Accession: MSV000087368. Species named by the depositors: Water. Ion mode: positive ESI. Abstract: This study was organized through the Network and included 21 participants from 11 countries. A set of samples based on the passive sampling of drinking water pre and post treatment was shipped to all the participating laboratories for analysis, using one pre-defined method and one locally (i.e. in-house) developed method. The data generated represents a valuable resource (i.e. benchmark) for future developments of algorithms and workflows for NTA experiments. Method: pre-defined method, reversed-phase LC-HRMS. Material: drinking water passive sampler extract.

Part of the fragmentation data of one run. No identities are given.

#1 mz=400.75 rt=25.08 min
57.0684	79
57.0705	67
89.0571	69
89.0598	64
133.0821	52
133.0999	54
184.8894	55
283.2567	79
283.2615	72
283.2709	84
311.2941	92
311.3016	67
327.0784	100
327.0834	76

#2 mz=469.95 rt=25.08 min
57.0705	41
164.9245	38
184.8894	39
387.1131	82
439.1962	45
443.1768	100
443.1975	92
443.3364	61
444.1792	37
455.3133	76
457.3255	78
457.3465	68
459.1706	58
459.1856	62

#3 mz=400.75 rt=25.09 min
57.0673	51
57.0694	45
109.0997	56
133.0837	47
164.9173	52
184.8874	51
283.2519	44
283.2614	100
311.2940	66
327.0706	56
327.0757	68
327.0807	77
327.0883	47
399.1845	51

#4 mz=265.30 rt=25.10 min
55.0535	6
57.0694	22
69.0694	5
71.0836	10
71.0859	7
81.0682	4
88.0742	11
95.0868	5
102.0871	8
102.0899	11
256.2634	100
256.2836	6
257.2667	23
257.2757	9

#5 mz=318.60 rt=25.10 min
57.0694	29
135.0423	50
161.0944	100
311.1627	27
311.1677	28
311.2964	29
312.3252	84
312.3426	48
312.3475	52
312.3525	60
312.3575	66
312.3649	64
313.3308	23
313.3656	21

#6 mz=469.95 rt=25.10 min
57.0673	38
327.0782	48
387.1129	58
439.2048	46
443.1855	100
443.2032	67
443.3273	51
444.1790	39
455.3101	72
456.3111	36
457.3222	79
457.3463	66
459.1794	58
461.3086	34

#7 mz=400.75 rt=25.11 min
57.0684	70
109.0969	46
109.1013	46
164.9175	45
184.8857	47
283.2570	73
283.2617	74
283.2688	84
311.2919	100
327.0735	82
327.0837	53
373.2339	59
373.2421	57
399.1850	58

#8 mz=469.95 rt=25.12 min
164.9157	39
184.8895	35
327.0786	58
383.1436	47
387.1190	77
439.1936	48
439.2083	54
443.1801	92
443.3309	54
455.3107	83
457.3289	100
459.1800	75

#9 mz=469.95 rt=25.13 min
57.0684	42
327.0761	53
383.1381	47
387.1135	72
439.2142	54
443.1831	100
443.2097	61
443.3279	47
444.1855	48
455.3107	75
455.3347	42
456.3207	28
457.3439	75
459.1830	43

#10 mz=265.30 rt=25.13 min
55.0525	6
57.0684	35
69.0683	8
71.0848	9
74.0588	6
81.0670	7
88.0716	10
88.0742	15
102.0871	9
102.0900	10
109.0998	7
256.2636	100
257.2646	14
257.2691	14

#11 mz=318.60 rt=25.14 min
57.0684	24
69.0671	13
109.0998	13
135.0440	58
161.0945	100
162.0974	16
177.0508	15
311.1654	31
311.2892	24
312.3304	63
312.3626	72
313.3210	19
313.3335	17
313.3633	19

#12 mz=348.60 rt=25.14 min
57.0684	60
109.0998	42
210.1071	100
210.1132	78
235.0515	84
235.0558	61
326.9591	39
326.9642	41
327.0734	51
327.0784	72
327.0835	55
340.3903	64
340.3954	66
340.4006	42

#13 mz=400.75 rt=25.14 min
57.0694	49
95.0828	62
109.0998	71
283.2592	88
283.2639	100
283.2686	61
311.2892	49
311.2967	47
327.0708	69
327.0759	71
327.0810	60
327.0861	53
373.2391	61
399.1792	43

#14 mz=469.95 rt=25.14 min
57.0694	42
95.0855	39
184.8875	31
327.0759	55
383.1406	63
387.1105	63
439.2022	58
443.1858	100
443.3336	56
444.1823	38
455.3134	70
457.3286	98
459.1767	66

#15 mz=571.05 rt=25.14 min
499.2343	50
515.2571	37
519.4336	100
520.4355	29
520.4515	34
521.4480	38
523.3314	52
523.3442	61
524.3370	29
524.3724	29
531.2484	52
531.3228	43
545.4165	29
555.3029	44

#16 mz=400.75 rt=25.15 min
57.0673	65
57.0694	72
69.0695	71
109.0998	83
164.9174	64
283.2568	100
283.2639	89
311.2942	73
327.0784	91
327.0835	64
373.2337	89
373.2419	77
399.1764	82
399.1820	80

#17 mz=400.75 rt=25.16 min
57.0673	73
57.0695	57
109.0998	94
109.1027	49
164.9210	48
283.2616	79
283.2687	75
311.2918	82
311.3042	49
327.0785	100
327.0836	83
373.2338	54
373.2419	57
385.2897	47

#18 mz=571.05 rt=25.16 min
89.0558	40
164.9174	48
499.2313	42
499.2375	61
519.4305	61
519.4401	100
523.3347	52
523.3443	80
523.3507	77
531.2322	39
531.2581	41
531.3163	48
531.3228	50
531.3293	54

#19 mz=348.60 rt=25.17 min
55.0535	26
57.0684	38
57.0705	41
210.1112	76
210.1152	32
235.0472	80
235.0515	100
291.1049	24
291.1144	40
326.9719	25
327.0734	37
327.0810	37
340.3929	46
340.4007	28

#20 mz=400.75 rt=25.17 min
89.0585	50
95.0856	53
109.0983	100
109.1013	66
164.9174	71
283.2639	92
311.2918	62
311.2992	53
327.0709	73
327.0760	73
327.0810	75
385.2897	56
399.1792	90
399.1848	55

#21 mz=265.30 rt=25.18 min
55.0525	6
57.0684	31
69.0683	7
71.0836	10
71.0860	8
81.0683	5
88.0769	12
95.0842	7
102.0857	7
102.0900	10
116.1047	6
256.2636	100
256.2861	6
257.2692	19

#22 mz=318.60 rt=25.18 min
57.0663	20
109.0998	15
123.1141	11
135.0424	76
161.0963	100
162.0974	17
177.0565	14
311.1581	30
311.2967	23
312.3255	61
312.3577	58
313.2739	13
313.3261	16
313.3683	18

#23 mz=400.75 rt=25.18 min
57.0684	62
95.0842	40
107.0828	39
109.1013	55
119.0838	33
164.9156	66
184.8857	47
283.2639	100
311.2943	57
327.0785	93
373.2365	39
383.3331	44
385.2760	38
399.1764	53

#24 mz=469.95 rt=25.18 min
57.0684	37
164.9192	48
327.0760	64
383.1407	63
387.1105	72
439.1993	71
443.1888	95
443.2154	51
443.3307	77
455.3195	55
456.3175	41
457.3286	100
459.1888	59
461.3000	38

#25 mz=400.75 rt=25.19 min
57.0695	100
67.0532	70
109.0969	60
109.1013	67
149.0230	66
171.1350	77
184.8837	66
283.2592	77
283.2663	79
311.2918	81
311.2992	71
327.0785	81
385.2925	59
399.1764	75

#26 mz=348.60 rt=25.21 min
57.0673	58
57.0694	41
210.1050	46
210.1091	71
210.1152	43
235.0493	100
291.1119	50
326.9641	26
326.9692	24
327.0682	28
327.0758	31
327.0809	34
340.3928	28
340.4005	24

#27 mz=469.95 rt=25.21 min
57.0684	38
109.0998	42
164.9173	50
327.0758	46
387.1159	62
439.2021	66
443.1797	78
443.2064	68
443.3246	62
455.3223	57
457.3285	93
457.3465	100
458.3437	38
459.1736	56

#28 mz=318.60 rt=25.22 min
57.0684	22
135.0423	55
135.0456	45
161.0962	100
162.0991	17
311.1653	30
311.2842	17
311.2941	25
312.3228	61
312.3328	63
312.3502	42
312.3576	53
312.3651	51
313.3284	17

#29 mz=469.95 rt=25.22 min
85.0999	38
109.0998	42
164.9191	51
383.1405	39
387.1131	64
439.2079	59
443.1768	93
443.1945	80
443.2064	83
443.3275	45
443.3394	43
455.3133	79
457.3495	100
459.1706	56

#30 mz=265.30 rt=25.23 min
55.0525	9
57.0684	28
69.0683	5
71.0836	7
88.0755	12
88.0795	5
95.0841	5
102.0899	10
109.0982	6
256.2635	100
256.2837	6
257.2622	11
257.2690	13
257.2757	8

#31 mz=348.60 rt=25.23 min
57.0684	50
109.0997	20
210.1069	54
210.1110	50
235.0492	100
236.0554	20
291.1118	58
291.1166	52
326.9589	23
326.9640	26
327.0808	39
336.2458	18
340.3926	37
340.3978	25

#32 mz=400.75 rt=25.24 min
57.0684	48
57.0705	32
109.0953	35
109.0982	49
164.9191	39
184.8874	32
283.2590	100
283.2661	53
311.2940	63
311.3015	36
327.0782	57
327.0858	33
385.2894	46
399.1733	55

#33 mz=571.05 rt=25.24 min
133.0837	40
164.9191	41
200.8649	33
499.2434	38
515.2632	31
519.4460	100
520.4352	42
520.4480	46
521.4540	31
521.4765	30
531.2512	45
531.3192	32
545.3997	36
547.2274	40

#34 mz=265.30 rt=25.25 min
55.0535	7
57.0684	23
67.0532	7
69.0683	7
71.0848	9
81.0683	7
88.0703	5
88.0729	10
88.0755	13
95.0828	6
102.0900	10
256.2658	100
257.2646	13
257.2690	10

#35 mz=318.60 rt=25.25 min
57.0684	31
135.0423	73
161.0944	100
161.1016	45
311.2966	32
312.3154	32
312.3204	44
312.3253	69
312.3402	44
312.3452	42
312.3502	49
312.3551	51
312.3601	86
312.3675	54

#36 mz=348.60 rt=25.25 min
57.0684	48
210.1070	48
235.0514	100
236.0533	18
291.1071	23
291.1119	60
291.1215	27
326.9616	18
326.9667	20
327.0758	27
327.0809	28
340.3876	18
340.3954	26
340.4005	20

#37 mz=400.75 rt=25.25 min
57.0673	50
57.0705	46
89.0571	46
109.0998	87
164.9209	70
184.8875	52
283.2662	100
311.2941	69
327.0682	46
327.0834	80
373.2418	47
385.2896	55
399.1707	50
399.1791	65

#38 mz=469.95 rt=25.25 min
164.9209	44
184.8875	36
327.0784	57
383.1405	38
387.1187	77
439.2109	38
443.1797	100
443.3305	70
444.3449	37
445.2005	37
455.3133	100
457.3255	81
457.3435	90
459.1796	82

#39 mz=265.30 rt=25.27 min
55.0535	7
57.0673	32
57.0694	36
69.0683	7
71.0848	14
81.0670	6
81.0696	9
88.0729	15
95.0842	7
102.0900	9
256.2613	100
257.2646	17
257.2691	14
257.2758	6

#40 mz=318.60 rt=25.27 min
57.0694	21
85.1000	11
109.0968	13
135.0424	55
161.0945	100
162.0974	13
177.0546	10
232.0737	10
311.1654	28
311.3016	29
312.3254	62
312.3626	68
313.3310	25
313.3658	19

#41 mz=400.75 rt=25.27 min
57.0684	82
89.0558	53
89.0598	53
109.0998	71
164.9174	74
283.2592	100
283.2710	67
291.1119	57
311.2892	80
327.0708	61
327.0784	67
347.1784	68
373.2364	53
399.1763	55

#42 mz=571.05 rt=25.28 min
164.9192	32
499.2374	29
499.2437	31
517.3624	25
519.4207	35
519.4271	65
519.4399	100
519.4591	26
520.4323	38
520.4387	39
520.4482	25
531.2612	26
531.3324	27
547.2277	25

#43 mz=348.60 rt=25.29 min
57.0684	41
57.0705	37
210.1091	69
210.1132	39
235.0429	45
235.0493	100
291.1143	40
326.9616	24
326.9667	26
327.0682	20
327.0733	23
327.0784	24
327.9651	20
340.3928	27

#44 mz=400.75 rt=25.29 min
57.0673	50
109.0968	41
109.0998	59
164.9192	42
184.8894	41
283.2568	73
283.2639	100
311.2892	47
311.2942	61
327.0759	59
327.0809	63
369.1227	41
387.2458	43
399.1735	61

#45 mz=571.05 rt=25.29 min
184.8894	29
499.2405	30
515.2539	25
519.4304	89
519.4399	100
519.4591	39
520.4258	31
520.4354	33
520.4482	31
520.4547	23
521.4511	26
523.3635	37
531.2483	29
531.2612	27

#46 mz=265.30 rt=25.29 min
55.0535	7
57.0684	29
71.0825	13
74.0576	7
81.0708	7
88.0716	12
88.0756	15
95.0842	7
102.0886	12
256.2636	100
256.2884	6
257.2601	12
257.2669	23
257.2714	13

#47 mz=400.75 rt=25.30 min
57.0695	93
69.0683	51
109.0983	71
109.1013	54
164.9174	62
283.2592	65
283.2639	78
283.2687	100
311.2943	65
327.0785	69
327.0836	55
383.3275	59
387.2458	55
399.1792	48

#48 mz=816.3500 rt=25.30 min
283.2639	74
646.4369	100
646.4476	94
646.4583	65
647.4724	70
663.4475	69
668.6101	64
668.6210	85
668.6246	85
677.4598	95
677.4781	74
681.3531	68
693.4435	62
763.4642	67

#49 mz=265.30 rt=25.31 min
55.0525	7
57.0684	22
71.0848	8
74.0588	5
83.0841	4
88.0716	9
88.0742	13
95.0828	6
102.0886	9
102.0914	9
105.0688	5
256.2636	100
257.2624	14
257.2669	13

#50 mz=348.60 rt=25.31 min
57.0684	44
210.1071	49
210.1112	49
235.0494	100
235.0580	48
291.1120	43
326.9617	20
326.9668	30
326.9719	18
327.0683	20
327.0759	29
327.0861	18
340.3877	21
340.3929	26

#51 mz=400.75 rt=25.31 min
57.0684	67
67.0532	42
95.0856	48
109.0998	49
164.9174	50
184.8875	47
283.2663	100
311.2918	68
327.0785	56
383.3303	39
385.2897	39
387.2486	97
396.4213	32
399.1736	43

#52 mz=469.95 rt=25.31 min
164.9156	82
327.0709	41
383.1407	52
387.1133	63
439.2052	88
443.1888	98
443.2065	97
443.3307	60
444.1794	45
455.3134	100
456.3145	47
457.3286	88
457.3406	98
459.1828	90

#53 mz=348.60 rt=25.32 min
57.0684	46
203.0475	17
210.1090	55
235.0493	100
235.0536	97
236.0533	18
291.1143	39
291.1215	28
326.9641	20
326.9717	17
327.0732	22
327.0809	31
340.3876	17
340.4005	21

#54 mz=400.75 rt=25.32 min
57.0684	51
164.9191	50
184.8894	45
283.2638	87
311.2916	51
311.2966	71
311.3015	45
327.0783	74
327.0834	51
387.2374	51
387.2457	100
387.2540	99
387.2623	47
399.1790	51

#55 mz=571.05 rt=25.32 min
89.0571	20
133.0837	23
164.9173	14
184.8894	19
499.2435	16
515.2634	18
517.3591	16
519.4430	100
520.4417	30
521.4574	14
531.2546	29
531.3323	13
531.3905	14
551.3599	17

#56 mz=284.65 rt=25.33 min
55.0535	48
57.0684	100
69.0694	39
71.0848	35
81.0670	36
89.0571	42
95.0472	42
95.0841	37
201.0421	63
235.0514	98
250.9719	48
267.0032	59
268.9819	34
279.0903	70

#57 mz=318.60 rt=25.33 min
57.0673	23
71.0848	12
95.0841	12
109.0997	19
135.0440	57
161.0944	100
162.0955	15
311.1653	27
311.2916	28
312.2931	13
312.3253	88
312.3576	66
313.3259	18
313.3657	23

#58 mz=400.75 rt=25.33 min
109.0983	49
184.8875	41
283.2591	67
283.2638	76
311.2916	47
311.2966	60
311.3015	39
327.0732	54
385.2896	53
387.2401	100
387.2484	92
387.2595	86
399.1706	38
399.1818	39

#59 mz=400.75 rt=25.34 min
109.0997	40
164.9208	49
283.2542	42
283.2636	46
283.2708	40
311.2939	60
327.0782	42
327.0832	33
387.2482	92
387.2538	100
387.2593	65
388.2544	33
399.1760	36
399.1816	33

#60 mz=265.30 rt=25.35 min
57.0683	27
67.0520	6
69.0671	11
69.0706	7
71.0836	11
71.0871	7
88.0742	15
95.0841	8
102.0856	6
102.0885	13
256.2611	99
256.2656	100
257.2621	19
257.2711	14

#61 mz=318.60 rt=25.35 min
57.0694	28
60.0785	15
81.0708	13
89.0597	20
135.0423	72
161.0943	100
162.0954	14
232.0735	14
311.1651	37
311.2964	29
312.3251	93
312.3623	83
313.3282	24
313.3655	21

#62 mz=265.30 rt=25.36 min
55.0535	7
57.0683	31
57.0705	17
69.0683	8
71.0824	8
71.0848	8
88.0729	13
88.0755	13
102.0899	10
256.2612	88
256.2657	100
257.2599	11
257.2667	20
257.2734	11

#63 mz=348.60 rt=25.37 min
57.0694	69
69.0671	25
73.0439	19
95.0827	22
109.0982	27
210.1069	74
235.0513	100
291.1118	41
326.9665	97
327.0757	39
327.9700	35
328.9622	25
338.3419	23
340.3926	47

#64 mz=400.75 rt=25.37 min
69.0659	53
109.0997	86
164.9191	72
283.2543	72
283.2637	80
311.2890	86
311.2965	81
327.0782	88
327.0833	79
360.3238	54
373.2307	51
387.2428	100
387.2511	77
399.1677	55

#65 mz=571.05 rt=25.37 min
164.9191	18
519.4141	17
519.4396	100
519.4525	48
520.4384	29
520.4479	27
520.4543	23
521.3322	21
531.2448	16
531.2512	24
531.3321	19
545.4161	20
547.2339	20
549.3344	19

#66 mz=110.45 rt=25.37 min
51.0221	41
55.0535	100
58.0642	63
62.9286	97
64.9253	24
65.0373	67
67.0532	81
77.0371	82
79.0523	72
80.9710	42
80.9735	45
91.0527	79
93.0432	32
93.0460	26

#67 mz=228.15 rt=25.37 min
55.0535	100
57.0694	99
67.0520	57
77.0358	63
79.0535	46
81.0683	54
88.0742	61
93.0690	45
95.0827	44
107.0827	43
191.0033	54
207.0294	77
215.1239	42
215.1280	50

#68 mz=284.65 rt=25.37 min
55.0514	31
57.0694	100
69.0694	25
71.0848	33
81.0683	28
89.0584	45
95.0471	23
109.0997	23
201.0480	49
235.0535	31
250.9673	52
267.0031	71
268.9795	25
279.0902	32

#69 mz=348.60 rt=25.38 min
57.0683	74
210.1069	78
235.0492	100
235.0535	92
235.0600	43
291.1166	58
326.9589	63
326.9640	89
326.9716	63
326.9767	64
327.0732	36
327.9623	37
327.9674	40
340.3978	52

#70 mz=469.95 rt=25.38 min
164.9191	47
327.0732	40
383.1376	49
387.1102	57
439.2137	51
443.1884	100
443.2121	55
443.3333	55
455.3101	66
457.3193	56
457.3373	58
457.3523	56
459.1794	59
459.1915	49

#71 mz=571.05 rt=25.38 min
89.0584	25
133.0804	31
133.0853	42
184.8893	25
519.4205	31
519.4429	100
519.4525	58
519.4620	23
520.4288	25
520.4415	57
520.4479	45
531.2480	27
531.2609	34
543.2905	23

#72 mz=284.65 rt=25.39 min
55.0534	47
57.0683	100
67.0519	27
69.0670	24
71.0847	35
81.0682	38
89.0583	34
95.0443	25
95.0840	32
201.0418	45
235.0511	28
250.9716	68
266.9983	77
279.0923	60

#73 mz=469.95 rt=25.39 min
164.9171	56
184.8891	57
327.0753	42
387.1126	92
439.2044	55
443.1821	100
443.2028	83
443.3358	65
443.3476	44
455.3186	76
457.3308	88
457.3518	84
458.3461	39
459.1760	85

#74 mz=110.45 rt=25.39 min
51.0220	33
55.0534	100
58.0642	42
62.9274	79
64.9264	26
65.0384	48
67.0531	80
69.0682	18
77.0370	74
79.0522	57
80.9734	34
81.0682	19
91.0526	71
93.0432	27

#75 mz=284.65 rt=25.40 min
57.0683	100
69.0682	22
71.0847	20
81.0707	23
83.0826	27
95.0840	21
201.0478	53
235.0533	28
250.9649	72
251.9689	25
266.9983	77
267.9948	24
268.9977	22
279.0899	37

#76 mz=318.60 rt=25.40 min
57.0683	30
135.0405	63
161.0960	100
311.1600	38
311.1649	29
311.2962	26
312.3224	70
312.3299	87
312.3423	42
312.3547	67
312.3621	64
312.3671	53
313.3603	21
313.3702	21

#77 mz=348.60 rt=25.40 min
57.0683	43
83.0839	35
210.1067	71
210.1108	100
235.0511	74
235.0554	66
291.1115	37
291.1163	32
326.9662	90
326.9763	46
327.0804	30
327.9671	31
328.9670	33
340.3871	34

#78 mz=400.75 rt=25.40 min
109.0996	68
133.0852	47
164.9207	52
171.1347	72
171.1384	52
283.2540	48
283.2611	100
311.2912	99
327.0779	67
360.3208	50
360.3261	91
360.3315	48
387.2452	48
387.2507	57

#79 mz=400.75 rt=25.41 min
57.0704	43
69.0682	41
89.0583	46
109.0996	51
164.9189	42
184.8911	56
283.2658	81
311.2987	54
327.0754	100
360.3235	82
369.1249	47
387.2480	70
399.1674	54
399.1842	45

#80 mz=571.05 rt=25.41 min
133.0836	19
133.0868	28
499.2367	22
519.4392	100
519.4520	48
520.4283	18
520.4347	30
520.4443	30
520.4507	42
531.2314	23
531.2508	29
531.2573	24
547.2368	18
547.3582	19

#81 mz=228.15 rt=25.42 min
55.0514	72
55.0535	85
57.0683	100
67.0520	61
69.0694	59
77.0358	48
79.0535	54
81.0682	55
88.0741	68
95.0840	48
190.9993	55
191.0032	52
207.0292	92
207.0333	93

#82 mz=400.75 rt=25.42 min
57.0694	57
109.0982	69
109.1011	66
184.8853	69
283.2611	85
311.2888	57
311.2962	62
311.3012	67
327.0754	70
327.0830	70
360.3155	61
360.3235	100
360.3288	84
360.3368	66

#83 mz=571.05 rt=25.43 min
519.4168	29
519.4360	100
519.4424	98
519.4584	33
519.4616	33
520.4315	35
520.4379	33
520.4443	33
520.4539	22
531.2443	21
531.2605	23
531.2670	23
531.3964	20
555.2987	21

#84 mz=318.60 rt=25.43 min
57.0694	23
89.0584	16
135.0406	54
161.0943	100
204.0828	16
232.0735	31
311.1627	28
311.2915	27
312.3301	96
312.3624	76
313.3233	23
313.3357	22
313.3581	19
313.3680	20

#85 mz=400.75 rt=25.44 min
57.0683	40
95.0868	51
164.9172	38
215.1259	38
283.2566	49
283.2637	100
311.2915	58
311.3014	55
327.0731	64
327.0858	44
360.3184	80
360.3264	62
387.2510	41
399.1788	52

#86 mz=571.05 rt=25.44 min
133.0836	23
164.9208	21
499.2370	19
499.2464	19
519.4363	83
519.4427	100
519.4555	46
520.4254	21
520.4351	26
520.4415	30
520.4479	26
521.4667	19
529.3438	18
531.2414	23

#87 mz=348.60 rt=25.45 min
57.0683	51
57.0705	37
95.0800	38
109.0997	42
210.1069	100
235.0491	74
235.0578	62
235.0621	35
326.9639	96
327.0756	54
338.3340	37
338.3392	36
338.3444	53
340.3874	42

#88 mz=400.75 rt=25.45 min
109.0997	80
283.2542	71
283.2589	88
283.2637	77
283.2684	82
311.2865	59
311.2915	89
311.2989	77
311.3038	56
327.0731	62
327.0782	100
360.3210	84
360.3264	78
399.1760	55

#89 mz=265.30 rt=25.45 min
55.0535	9
57.0684	28
71.0836	12
81.0695	6
88.0702	7
88.0742	12
102.0885	13
116.1047	5
116.1077	7
158.1520	6
256.2635	100
256.2837	6
257.2645	17
257.2690	16

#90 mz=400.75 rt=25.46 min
67.0532	50
109.0997	63
111.0423	60
164.9191	56
184.8874	56
215.1281	55
283.2638	94
311.2916	63
311.2965	54
327.0757	100
327.0834	65
360.3212	96
360.3372	51
399.1734	56

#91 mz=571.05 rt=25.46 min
133.0837	33
515.2729	31
519.4205	38
519.4333	84
519.4462	100
519.4622	40
520.4385	34
520.4481	54
520.4545	36
531.2352	36
531.2449	35
531.2513	36
531.2708	34
545.3506	43
